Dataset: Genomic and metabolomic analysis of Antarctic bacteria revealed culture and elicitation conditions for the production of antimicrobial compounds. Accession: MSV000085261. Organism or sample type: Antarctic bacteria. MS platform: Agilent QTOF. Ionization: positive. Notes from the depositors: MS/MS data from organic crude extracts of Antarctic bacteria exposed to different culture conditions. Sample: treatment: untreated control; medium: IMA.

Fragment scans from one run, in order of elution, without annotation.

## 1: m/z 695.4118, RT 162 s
strong (>30%): 695.410
medium (5-30%): 679.487 591.262 535.456 508.273 460.231 444.169 437.289 421.233 401.229 343.178 339.092 323.174 311.135 265.133 237.113 226.083 219.212 190.011 164.006 130.047 107.068

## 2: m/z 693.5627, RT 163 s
strong (>30%): 693.564
weak (<5%): 691.172 689.393 678.956 677.407 638.877 611.413 568.124 553.503 552.507 450.291 418.340 328.244 135.088 59.060

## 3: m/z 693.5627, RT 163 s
strong (>30%): 693.562
medium (5-30%): 552.500
weak (<5%): 690.600 689.342 661.376 660.337 612.329 604.515 594.904 564.297 553.509 551.511 536.428 526.301 508.211 419.237 301.733 135.012 131.071 117.090 83.087

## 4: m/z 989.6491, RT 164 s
strong (>30%): 989.650 517.309
medium (5-30%): 518.316
weak (<5%): 986.301 985.736 983.458 520.475 518.615 518.418 495.354 361.191 219.096 205.925 205.090 205.077 59.052

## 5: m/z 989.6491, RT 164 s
strong (>30%): 518.312 517.310
medium (5-30%): 989.649
weak (<5%): 519.308 519.206 518.844 517.584 514.745 496.322 495.336 364.141 361.195 219.094 206.079 205.084 190.047

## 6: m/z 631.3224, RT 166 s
strong (>30%): 631.322
weak (<5%): 631.616 631.488 631.176

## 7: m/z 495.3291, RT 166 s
strong (>30%): 495.326
medium (5-30%): 353.232 339.216 335.238 321.195 262.152 162.052 89.063 88.050
weak (<5%): 481.270 322.217 141.159

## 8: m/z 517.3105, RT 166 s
strong (>30%): 517.308 205.082
medium (5-30%): 503.395 387.305 329.138 290.146 219.094 106.061 105.072
weak (<5%): 361.274 361.185 206.082

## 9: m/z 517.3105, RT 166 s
strong (>30%): 361.189 219.097 217.084 205.085 139.109
medium (5-30%): 517.309 403.222 388.292 377.203 375.204 362.203 361.356 272.155 261.123 220.092 206.088 187.075 62.981
weak (<5%): 404.272 343.198 233.103

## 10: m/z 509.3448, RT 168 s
strong (>30%): 509.347
medium (5-30%): 354.230 353.228 335.220
weak (<5%): 492.334 355.244 355.002 352.208 351.986 349.247 338.233 327.172 197.110 179.100 107.083

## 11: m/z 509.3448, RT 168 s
strong (>30%): 353.221 197.115 98.066
medium (5-30%): 441.276 354.247 354.227 212.147 172.125 57.068
weak (<5%): 367.236 336.227

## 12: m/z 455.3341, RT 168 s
strong (>30%): 455.341
medium (5-30%): 443.198 409.272 200.114

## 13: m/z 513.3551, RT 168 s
strong (>30%): 513.357
weak (<5%): 510.272 455.354 431.203 420.222 345.206

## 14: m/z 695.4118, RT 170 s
strong (>30%): 695.415
medium (5-30%): 216.181
weak (<5%): 645.805 320.210

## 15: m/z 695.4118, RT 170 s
strong (>30%): 695.411
medium (5-30%): 653.469
weak (<5%): 677.417

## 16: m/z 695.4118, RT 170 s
strong (>30%): 695.410
medium (5-30%): 639.338 547.333 417.224 343.187 164.008 133.087 124.939 109.110 96.087 87.044
weak (<5%): 535.468 319.189 317.169

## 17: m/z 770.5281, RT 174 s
strong (>30%): 770.529
medium (5-30%): 234.055 136.079
weak (<5%): 766.089 765.944 765.898 764.912 757.547 757.015 755.161 739.367 679.405 658.428 657.437 559.455 313.079 234.240 57.068

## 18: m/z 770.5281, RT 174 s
strong (>30%): 770.529 234.049
medium (5-30%): 731.398 702.383 658.447 657.436 553.500 537.496 459.305 457.208 318.164 272.264 235.049 233.167 216.038 120.962
weak (<5%): 740.430 659.459 429.250 374.259 323.230 268.177

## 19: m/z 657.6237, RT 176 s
strong (>30%): 657.626
weak (<5%): 574.415 560.481 519.262 501.274 486.254 416.262 402.162 390.291 363.145 359.033 348.204 327.140 213.075 196.129 150.086

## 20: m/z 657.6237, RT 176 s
strong (>30%): 657.626
weak (<5%): 601.435 591.327 405.197 403.238 391.207 377.177 347.169 345.168 335.211 305.010 301.197 287.986 233.051 220.098 219.092 212.978 205.084 175.048 147.078 120.967 100.023

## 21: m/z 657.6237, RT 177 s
strong (>30%): 657.625
medium (5-30%): 501.280
weak (<5%): 625.568 533.278 517.317 515.296 510.084 504.278 503.301 450.190 387.323 361.187 359.197 357.197 347.187 317.235 308.298 232.124 219.096 205.080 173.093 131.032

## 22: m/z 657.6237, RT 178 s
strong (>30%): 657.626 219.096 205.080 203.066
medium (5-30%): 362.194 361.192 347.178 220.098 217.078 206.084 201.087 191.066 187.070 173.092 159.076
weak (<5%): 503.291 359.177 218.081 204.065 189.051 143.101 105.065

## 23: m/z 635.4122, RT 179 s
strong (>30%): 635.413
weak (<5%): 495.316 493.302 482.309 481.303 479.296 477.313 181.075 87.041

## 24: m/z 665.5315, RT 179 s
strong (>30%): 665.533
medium (5-30%): 524.474
weak (<5%): 662.712 662.293 649.461 648.555 531.004 497.260 488.308 479.780 391.204 311.114 233.172 87.047 76.997 75.045 73.063

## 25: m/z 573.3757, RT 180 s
strong (>30%): 573.377
weak (<5%): 329.159 234.066

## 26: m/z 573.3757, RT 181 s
strong (>30%): 573.376
medium (5-30%): 453.330 341.307 327.173 289.108 201.080 167.041
weak (<5%): 320.247 319.913 291.311 291.188 121.065

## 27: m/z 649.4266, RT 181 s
strong (>30%): 649.424 495.323 492.333 491.338 478.321 477.319 339.217 337.195 335.219 321.204 182.091
medium (5-30%): 509.349 494.309 479.295 353.233 351.222 338.208 325.205 195.103 181.087 165.084 140.111

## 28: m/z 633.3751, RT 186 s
strong (>30%): 633.376
medium (5-30%): 633.474
weak (<5%): 633.723 633.593

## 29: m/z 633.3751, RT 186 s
strong (>30%): 633.373
medium (5-30%): 495.332 466.251 266.172 247.203
weak (<5%): 615.654 615.448 602.647 495.358 353.362 341.299 163.083 83.046

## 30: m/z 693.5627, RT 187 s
strong (>30%): 693.565
weak (<5%): 690.415 690.160 689.286 675.336 455.230 309.273 175.136

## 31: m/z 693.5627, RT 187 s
strong (>30%): 693.566
weak (<5%): 690.579 560.945 509.336 436.324 423.134 402.106 364.228 283.259 262.169 203.130 87.041

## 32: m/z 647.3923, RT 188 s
strong (>30%): 647.394
weak (<5%): 647.595

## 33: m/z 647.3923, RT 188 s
strong (>30%): 647.394
weak (<5%): 527.329 391.148 173.140 129.053 105.066 95.046

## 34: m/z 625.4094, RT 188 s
strong (>30%): 625.411 105.069
medium (5-30%): 106.073
weak (<5%): 608.433 607.398 519.331 392.169 385.289 321.387 245.079 215.103 187.107 119.049 97.032 95.046 81.030

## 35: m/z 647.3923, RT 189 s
strong (>30%): 647.392
medium (5-30%): 391.150 154.108 71.047
weak (<5%): 644.651 644.361 629.439 528.328 527.345 509.342 495.376 495.346 385.221 365.149 337.191 335.227 291.110 145.059

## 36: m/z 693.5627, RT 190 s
strong (>30%): 693.564
weak (<5%): 623.178 436.232

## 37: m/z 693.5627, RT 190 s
strong (>30%): 693.565
medium (5-30%): 437.236 436.232
weak (<5%): 681.075 533.341 491.950 469.299 457.282 455.472 435.245 417.265 311.297 279.064 277.097 267.266 181.083 59.059

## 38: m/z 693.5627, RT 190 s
strong (>30%): 693.562
medium (5-30%): 437.246 436.231 119.084 87.040 59.059
weak (<5%): 651.385 629.439 534.691 471.304 455.324 452.475 438.259 438.230 379.192 379.173 324.175 310.282 282.107 240.088 137.091 95.090

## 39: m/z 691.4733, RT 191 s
strong (>30%): 691.473
medium (5-30%): 435.234
weak (<5%): 689.156 687.722 687.296 676.478 674.700 618.376 576.834 561.950 556.971 436.239 413.262

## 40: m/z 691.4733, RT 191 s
strong (>30%): 435.234
medium (5-30%): 453.239 436.238
weak (<5%): 571.376 556.366 454.250 447.338 437.255 437.234 435.189 409.284 395.240 380.169 379.176 309.264 263.198 193.118 186.097 159.114 133.095 69.067 59.047

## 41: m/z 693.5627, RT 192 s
strong (>30%): 693.568
medium (5-30%): 654.438 653.439 533.378 515.360 413.324
weak (<5%): 690.211 688.952 680.464 635.424 548.346 534.459 534.419 534.381 533.277 512.890 467.297 414.312 279.153 212.116 174.121 105.073

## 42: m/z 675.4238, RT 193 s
strong (>30%): 675.426

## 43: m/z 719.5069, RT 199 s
strong (>30%): 719.507
medium (5-30%): 435.236
weak (<5%): 717.678 717.261 687.607 664.343 552.476 510.862 450.241 437.240 436.243 358.731 74.057 57.073

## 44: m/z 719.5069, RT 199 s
strong (>30%): 719.506 435.235
medium (5-30%): 437.240 436.244
weak (<5%): 681.169 576.360 546.342 495.326 454.241 436.180 434.230 379.172 215.140 113.058 72.090

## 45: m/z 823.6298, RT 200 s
strong (>30%): 823.633
weak (<5%): 820.799 819.869 819.760 818.840 740.769 659.139 388.909

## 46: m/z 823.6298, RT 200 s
strong (>30%): 823.633
weak (<5%): 815.123 810.323 807.662 686.346 558.360 549.375 512.413 498.254 437.339 416.043 242.282 129.074

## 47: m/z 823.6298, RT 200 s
strong (>30%): 823.634
weak (<5%): 820.522 805.595 570.560 555.413 551.378 550.364 549.385 549.357 511.416 506.373 505.434 505.369 265.971 243.292 242.288 237.157 219.174 90.974 85.099 71.083 59.046

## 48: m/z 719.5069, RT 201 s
strong (>30%): 719.508
medium (5-30%): 435.234
weak (<5%): 690.237 510.696 465.227 448.795 436.234

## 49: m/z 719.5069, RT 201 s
strong (>30%): 719.507 435.235
medium (5-30%): 436.241
weak (<5%): 715.140 612.279 525.471 453.262 453.230 437.526 435.955 435.714 397.171 380.911 379.165 119.071 109.084

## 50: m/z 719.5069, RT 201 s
strong (>30%): 435.235
medium (5-30%): 453.238 436.239
weak (<5%): 454.253 437.240 395.240 393.724 339.173 337.123 319.197 193.117

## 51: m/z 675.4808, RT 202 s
strong (>30%): 675.480
medium (5-30%): 391.208
weak (<5%): 392.214 317.178

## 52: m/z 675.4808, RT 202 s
strong (>30%): 675.480 391.207
medium (5-30%): 392.205
weak (<5%): 567.319 422.429 393.213 299.182 295.141 211.203

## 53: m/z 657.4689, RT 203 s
strong (>30%): 657.469
weak (<5%): 655.573 615.455 500.443 374.193 373.217 339.111 317.170 137.130

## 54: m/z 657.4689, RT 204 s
strong (>30%): 657.468
weak (<5%): 655.815 655.635 653.515 632.941 495.447 451.982 373.191 317.172 282.299 261.103 117.087

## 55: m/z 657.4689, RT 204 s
strong (>30%): 657.468
weak (<5%): 654.812 654.556 639.629 621.431 601.442 601.349 595.841 573.534 398.321 373.205 342.302 341.311 323.137 317.170 275.230 262.107 261.107 157.129 90.064 81.066 57.071

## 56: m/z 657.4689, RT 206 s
strong (>30%): 657.467 609.394
medium (5-30%): 653.871 644.079 577.095 554.329 513.322 405.378 359.257 243.209 200.144 57.072
weak (<5%): 509.122 313.286

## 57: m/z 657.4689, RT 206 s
strong (>30%): 657.462
medium (5-30%): 577.416 572.442 557.468 498.370 454.018 444.222 411.293 387.254 352.323 345.742 322.231 308.269 293.203 242.293 221.137 101.093 81.032
weak (<5%): 613.542 400.303 249.084 175.135

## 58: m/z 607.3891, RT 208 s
strong (>30%): 607.380 553.338 552.331 551.329 439.204
medium (5-30%): 589.701 566.256 563.059 552.519 497.275 496.286 495.261 440.199 392.307 352.297 334.286 330.740 325.077 322.199 302.199
weak (<5%): 441.225

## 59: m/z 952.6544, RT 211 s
strong (>30%): 952.653
medium (5-30%): 696.405 695.399 365.256 302.367
weak (<5%): 950.920 947.382 899.950 873.141 230.240

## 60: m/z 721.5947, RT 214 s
strong (>30%): 721.597
weak (<5%): 59.062

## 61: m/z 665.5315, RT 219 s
strong (>30%): 665.533
weak (<5%): 599.951 495.259 317.368

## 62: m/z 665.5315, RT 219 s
strong (>30%): 665.532
medium (5-30%): 309.275
weak (<5%): 662.035 517.442 496.247 411.288 409.304 400.263 323.244 311.289 283.253 205.066 154.083 83.087

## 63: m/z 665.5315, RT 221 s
strong (>30%): 665.532
weak (<5%): 661.626 557.028 495.263 443.211 440.222 439.326 411.304 409.288 283.271 159.962 146.091
